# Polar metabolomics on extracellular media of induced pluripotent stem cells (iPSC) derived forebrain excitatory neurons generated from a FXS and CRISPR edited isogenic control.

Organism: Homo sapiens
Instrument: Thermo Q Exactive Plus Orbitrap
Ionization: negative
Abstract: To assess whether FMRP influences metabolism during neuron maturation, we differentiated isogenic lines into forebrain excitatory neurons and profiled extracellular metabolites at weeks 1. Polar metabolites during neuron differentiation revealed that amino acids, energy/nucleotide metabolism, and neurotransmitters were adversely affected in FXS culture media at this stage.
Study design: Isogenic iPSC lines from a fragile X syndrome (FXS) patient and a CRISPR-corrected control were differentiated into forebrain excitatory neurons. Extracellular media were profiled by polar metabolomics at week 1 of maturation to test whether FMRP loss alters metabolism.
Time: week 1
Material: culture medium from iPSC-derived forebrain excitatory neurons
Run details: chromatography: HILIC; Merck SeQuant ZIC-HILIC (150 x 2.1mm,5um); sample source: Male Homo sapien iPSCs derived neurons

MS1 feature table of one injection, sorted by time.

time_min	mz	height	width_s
5.48	299.066	7.3e4	7
5.48	126.055	4.2e4	6
5.49	519.155	6.0e4	7
5.49	385.052	3.2e4	4
5.50	122.071	1.3e5	22
5.50	244.897	8.7e4	4
5.50	411.057	8.0e4	6
5.50	757.254	4.7e4	6
5.50	163.112	4.7e4	24
5.50	221.067	3.7e4	10
5.50	243.899	3.4e4	4
5.53	196.072	2.0e5	18
5.53	164.046	1.8e5	37
5.53	164.082	1.6e5	39
5.53	170.046	9.8e4	34
5.53	117.045	9.1e4	34
5.53	212.057	8.8e4	10
5.53	144.019	8.1e4	37
5.53	195.067	6.6e4	34
5.53	197.058	6.4e4	6
5.53	199.081	6.3e4	6
5.53	170.072	6.2e4	17
5.53	106.044	5.6e4	9
5.53	186.067	5.3e4	17
5.53	174.041	5.2e4	14
5.53	735.266	4.9e4	7
5.53	217.084	4.6e4	30
5.53	152.082	4.3e4	6
5.53	127.014	4.1e4	10
5.53	204.052	3.7e4	7
5.53	119.048	3.7e4	7
5.53	123.038	3.6e4	6
5.53	194.056	3.6e4	6
5.53	178.081	3.4e4	7
5.53	530.240	3.8e4	7
5.55	190.081	3.4e4	9
5.58	101.023	1.1e5	203
5.58	158.081	5.1e4	19
5.58	185.154	4.2e4	16
5.60	237.051	1.6e5	7
5.60	117.020	1.4e5	6
5.60	79.953	1.1e5	11
5.60	131.043	9.2e4	10
5.60	147.055	7.4e4	19
5.60	103.998	6.0e4	10
5.60	254.105	5.8e4	7
5.60	173.065	5.6e4	16
5.60	337.017	4.0e4	10
5.60	176.065	3.9e4	19
5.60	163.039	3.7e4	13
5.62	122.054	5.7e4	11
5.62	93.044	5.3e4	6
5.62	189.089	4.7e4	9
5.63	251.105	1.2e5	5
5.63	253.085	1.0e5	10
5.65	106.979	1.3e5	13
5.65	95.979	1.1e5	44
5.65	267.065	6.2e4	6
5.65	449.183	4.6e4	6
5.67	434.172	1.9e5	14
5.67	96.976	8.1e4	8
5.67	479.185	4.7e4	6
5.72	255.100	2.2e5	6
5.72	117.019	2.2e5	8
5.72	164.046	2.1e5	8
5.72	251.071	1.7e5	8
5.72	299.092	1.7e5	18
5.72	120.019	1.4e5	6
5.72	132.019	1.3e5	6
5.72	713.291	1.3e5	10
5.72	240.084	1.0e5	13
5.72	473.175	7.6e4	6
5.74	193.065	1.2e5	10
5.74	317.102	7.0e4	8
5.75	277.071	7.5e4	22
5.76	93.970	1.7e5	13
5.76	293.049	1.1e5	20
5.76	106.042	9.5e4	8
5.76	167.057	7.5e4	6
5.79	237.065	1.9e5	12
5.79	161.082	1.8e5	7
5.79	89.013	1.4e5	73
5.79	151.061	9.5e4	6
5.79	237.052	2.2e5	10
5.81	237.132	2.4e5	3
5.81	97.162	1.1e5	13
5.81	79.953	1.1e5	6
5.81	90.026	7.2e4	10
5.81	87.089	6.5e4	8
5.83	106.979	1.5e5	7
5.83	182.963	7.6e4	108
5.83	237.146	6.1e4	5
5.86	132.093	2.3e5	16
5.86	162.055	5.1e4	37
5.88	130.099	1.6e5	11
5.88	337.017	7.8e4	10
5.88	140.985	7.7e4	10
5.88	122.071	7.4e4	60
5.91	237.054	1.9e5	5
5.91	130.072	1.7e5	10
5.91	111.055	1.5e5	53
5.91	130.075	1.4e5	4
5.91	191.093	1.2e5	69
5.91	140.071	1.1e5	31
5.91	172.070	7.9e4	49
5.91	97.162	6.6e4	7
5.91	95.060	6.0e4	46
5.91	226.084	5.1e4	6
5.91	246.099	5.1e4	9
5.91	151.039	5.0e4	10
5.91	254.105	4.4e4	10
5.91	231.100	4.4e4	6
5.91	72.008	3.5e4	7
5.93	135.055	1.9e5	56
5.93	214.073	1.9e5	14
5.93	120.019	1.8e5	9
5.93	100.039	1.6e5	31
5.93	196.062	1.5e5	26
5.93	203.092	1.4e5	21
5.93	156.056	1.4e5	27
5.93	169.051	1.3e5	50
5.93	548.196	1.3e5	10
5.93	199.062	1.2e5	10
5.93	185.046	1.2e5	7
5.93	213.078	1.2e5	7
5.93	255.100	1.1e5	9
5.93	182.046	1.0e5	26
5.93	229.084	1.0e5	7
5.93	176.046	9.9e4	60
5.93	224.094	9.4e4	8
5.93	126.019	9.1e4	13
5.93	115.029	7.7e4	13
5.93	153.030	7.4e4	7
5.93	172.051	7.1e4	21
5.93	187.073	6.8e4	52
5.93	187.081	6.5e4	7
5.93	149.035	6.1e4	6
5.93	164.065	5.8e4	10
5.93	230.068	5.8e4	21
5.93	144.019	5.5e4	6
5.93	170.072	5.4e4	10
5.93	165.041	5.4e4	7
5.93	100.003	5.2e4	10
5.93	239.069	4.3e4	6
5.93	290.116	4.1e4	7
5.93	123.067	4.0e4	9
5.93	310.143	3.1e4	4
5.93	223.073	7.3e4	8
5.95	150.038	1.4e5	16
5.95	130.103	1.4e5	9
5.95	241.217	7.0e4	13
5.95	94.971	5.5e4	40
5.95	226.110	4.7e4	11
5.95	249.089	4.6e4	19
5.95	252.089	4.4e4	4
5.95	189.089	4.4e4	24
5.95	258.100	4.3e4	16
5.95	237.142	4.3e4	6
5.95	281.116	3.7e4	10
5.95	224.057	3.1e4	4
5.96	253.121	4.2e4	13
5.98	154.057	1.3e5	14
5.98	735.264	9.4e4	10
5.98	757.254	7.5e4	9
5.98	513.147	5.9e4	14
5.98	310.097	4.3e4	7
5.98	277.013	4.0e4	9
5.98	257.240	3.3e4	7
5.98	135.049	3.2e4	6
6.00	142.065	1.2e5	16
6.00	603.235	1.1e5	10
6.00	159.092	7.3e4	11
6.00	419.043	5.0e4	8
6.00	137.071	3.7e4	7
6.02	204.079	7.5e4	14
6.02	383.057	4.7e4	14
6.03	667.241	2.9e4	7
6.05	723.245	4.9e4	9
6.05	489.035	4.0e4	10
6.05	200.173	3.5e4	6
6.05	132.867	3.4e4	22
6.05	123.901	3.3e4	9
6.05	406.903	2.9e4	13
6.05	407.173	4.3e4	9
6.05	579.209	3.8e4	13
6.05	674.252	3.0e4	10
6.07	689.236	7.0e4	7
6.07	124.990	5.2e4	14
6.07	167.107	4.7e4	7
6.07	186.055	4.5e4	11
6.07	192.066	4.4e4	7
6.07	243.062	4.1e4	29
6.07	367.062	3.6e4	16
6.07	176.002	3.2e4	9
6.07	112.984	3.0e4	10
6.08	429.155	2.3e5	10
6.08	377.048	4.9e4	10
6.08	295.050	4.9e4	7
6.08	416.098	4.8e4	19
6.08	485.146	4.3e4	14
6.08	655.228	4.2e4	7
6.10	146.045	1.3e5	17
6.10	341.120	7.3e4	10
6.10	288.060	7.2e4	9
6.10	365.136	5.2e4	14
6.10	130.094	4.3e4	10
6.12	158.060	1.6e5	29
6.12	414.171	1.1e5	11
6.12	234.135	6.5e4	10
6.12	259.040	3.6e4	13
6.12	103.039	3.5e4	10
6.12	261.088	2.9e4	18
6.12	451.137	4.7e4	12
6.12	538.206	4.4e4	12
6.14	226.068	4.4e4	14
6.14	90.026	4.3e4	27
6.17	76.003	1.3e5	12
6.17	299.066	5.6e4	25
6.17	160.070	4.8e4	14
6.17	130.134	4.1e4	10
6.17	71.012	3.5e4	25
6.17	172.040	3.1e4	6
6.17	265.057	8.4e4	14
6.19	117.020	1.9e5	6
6.19	94.003	1.7e5	12
6.19	93.045	1.3e5	14
6.19	135.067	1.3e5	50
6.19	115.014	8.8e4	13
6.19	79.029	8.0e4	56
6.19	115.050	6.9e4	43
6.19	182.056	6.7e4	23
6.19	116.034	6.7e4	39
6.19	84.019	6.5e4	12
6.19	174.055	6.0e4	32
6.19	149.054	5.9e4	32
6.19	119.035	5.8e4	6
6.19	141.066	5.5e4	35
6.19	229.072	4.6e4	79
6.19	115.003	4.5e4	36
6.19	136.014	4.5e4	9
6.19	100.003	4.3e4	19
6.19	217.084	3.9e4	13
6.19	168.041	3.7e4	6
6.19	214.109	3.6e4	16
6.19	84.027	3.6e4	12
6.19	331.029	3.3e4	17
6.19	392.126	3.2e4	14
6.19	167.107	3.1e4	7
6.19	240.143	3.1e4	14
6.19	141.030	3.0e4	6
6.19	117.055	3.0e4	7
6.22	144.045	1.9e5	43
6.22	72.008	3.3e4	26
6.24	80.010	3.4e4	17
6.26	117.020	1.1e5	4
6.26	365.038	3.5e4	19
6.26	185.154	3.4e4	23
6.29	263.077	8.0e4	12
6.29	192.077	3.9e4	12
6.29	109.003	3.5e4	7
6.29	151.039	3.1e4	6
6.31	122.966	5.1e4	20
6.31	168.049	5.1e4	39
6.31	129.018	4.9e4	16
6.31	305.032	4.9e4	19
6.31	140.965	3.7e4	10
6.34	113.023	4.9e4	36
6.34	222.915	3.2e4	12
6.36	116.927	1.6e5	59
6.36	156.942	7.6e4	19
6.36	180.957	4.6e4	10
6.36	118.050	4.5e4	12
6.36	312.012	3.0e4	29
6.36	90.932	2.9e4	10
6.39	162.959	1.3e5	20
6.39	228.932	8.7e4	15
6.39	96.968	4.4e4	46
6.39	269.149	3.7e4	9
6.39	123.901	3.1e4	17
6.41	154.946	1.8e5	45
6.41	281.108	1.3e5	14
6.41	211.073	1.3e5	30
6.41	159.030	1.2e5	50
6.41	215.068	7.4e4	23
6.41	197.083	7.0e4	42
6.41	149.035	6.5e4	36
6.41	190.062	6.0e4	46
6.41	119.043	5.8e4	29
6.41	171.040	5.0e4	13
6.41	170.072	4.1e4	10
6.41	148.070	4.0e4	16
6.41	149.082	3.9e4	25
6.41	224.057	3.7e4	4
6.41	248.079	3.6e4	10
6.41	149.071	3.3e4	10
6.41	77.968	3.3e4	16
6.41	217.084	3.1e4	7
6.41	215.105	3.0e4	7
6.43	162.030	7.8e4	20
6.43	194.905	6.5e4	43
6.43	178.073	4.4e4	7
6.43	296.127	3.7e4	6
6.46	175.080	4.3e4	13
6.46	151.039	4.1e4	12
6.46	136.039	3.2e4	10
6.48	167.057	8.1e4	62
6.48	133.991	4.6e4	6
6.48	137.103	4.2e4	12
6.48	235.134	4.0e4	12
6.49	262.029	4.7e4	14
6.51	158.046	2.5e5	23
6.51	201.078	2.3e5	52
6.51	133.040	2.1e5	85
6.51	134.071	2.0e5	53
6.51	230.104	1.8e5	36
6.51	117.020	1.8e5	9
6.51	162.078	1.7e5	23
6.51	97.039	1.7e5	67
6.51	114.018	1.7e5	55
6.51	228.089	1.6e5	52
6.51	160.062	1.6e5	39
6.51	191.057	1.6e5	40
6.51	217.072	1.5e5	22
6.51	139.050	1.5e5	46
6.51	138.030	1.4e5	53
6.51	147.030	1.4e5	22
6.51	200.057	1.4e5	46
6.51	239.105	1.4e5	4
6.51	132.019	1.3e5	23
6.51	205.073	1.2e5	27
6.51	226.073	1.2e5	6
6.51	241.084	1.1e5	16
6.51	143.035	1.1e5	20
6.51	176.057	1.1e5	17
6.51	113.035	1.1e5	66
6.51	135.019	1.0e5	20
6.51	229.084	1.0e5	11
6.51	227.105	9.4e4	3
6.51	117.045	9.0e4	22
6.51	203.057	8.8e4	16
6.51	132.039	8.0e4	53
6.51	151.025	7.8e4	16
6.51	98.035	7.8e4	35
6.51	147.055	7.6e4	45
6.51	108.032	7.6e4	59
6.51	257.116	7.3e4	9
6.51	201.089	7.3e4	49
6.51	119.035	7.2e4	26
6.51	118.003	7.0e4	35
6.51	187.081	6.9e4	16
6.51	144.019	6.9e4	22
6.51	207.088	6.8e4	32
6.51	244.084	6.5e4	3
6.51	97.003	6.5e4	27
6.51	218.068	6.4e4	49
6.51	131.043	6.4e4	20
6.51	195.067	6.3e4	19
6.51	267.100	6.3e4	23
6.51	135.044	6.3e4	40
6.51	123.030	6.2e4	14
6.51	126.030	6.2e4	17
6.51	121.059	6.1e4	22
6.51	164.057	6.1e4	10
6.51	215.056	6.0e4	29
6.51	181.051	5.9e4	13
6.51	123.067	5.7e4	7
6.51	112.050	5.6e4	45
6.51	153.066	5.6e4	9
6.51	146.046	5.5e4	14
6.51	174.030	5.5e4	20
6.51	164.065	5.3e4	30
6.51	124.039	5.3e4	35
6.51	231.100	5.2e4	7
6.51	131.060	5.0e4	14
6.51	175.025	4.6e4	6
6.51	216.052	4.5e4	19
6.51	197.057	4.4e4	20
6.51	151.070	4.2e4	13
6.51	163.050	4.0e4	14
6.51	238.085	4.0e4	7
6.51	256.084	4.0e4	4
6.51	139.014	4.0e4	6
6.51	252.089	3.7e4	7
6.51	130.050	3.6e4	27
6.51	241.121	3.6e4	13
6.51	192.089	3.4e4	9
6.51	236.094	3.3e4	10
6.51	206.068	3.2e4	7
6.51	280.096	3.2e4	17
6.51	312.172	3.1e4	33
6.51	223.083	3.1e4	6
6.51	265.085	3.1e4	10
6.53	116.065	2.5e5	14
6.53	116.064	1.2e5	14
6.53	206.046	6.6e4	35
6.53	129.018	4.8e4	12
6.53	237.871	3.3e4	29
6.55	116.029	1.5e5	14
6.55	116.081	9.4e4	16
6.55	156.063	9.4e4	13
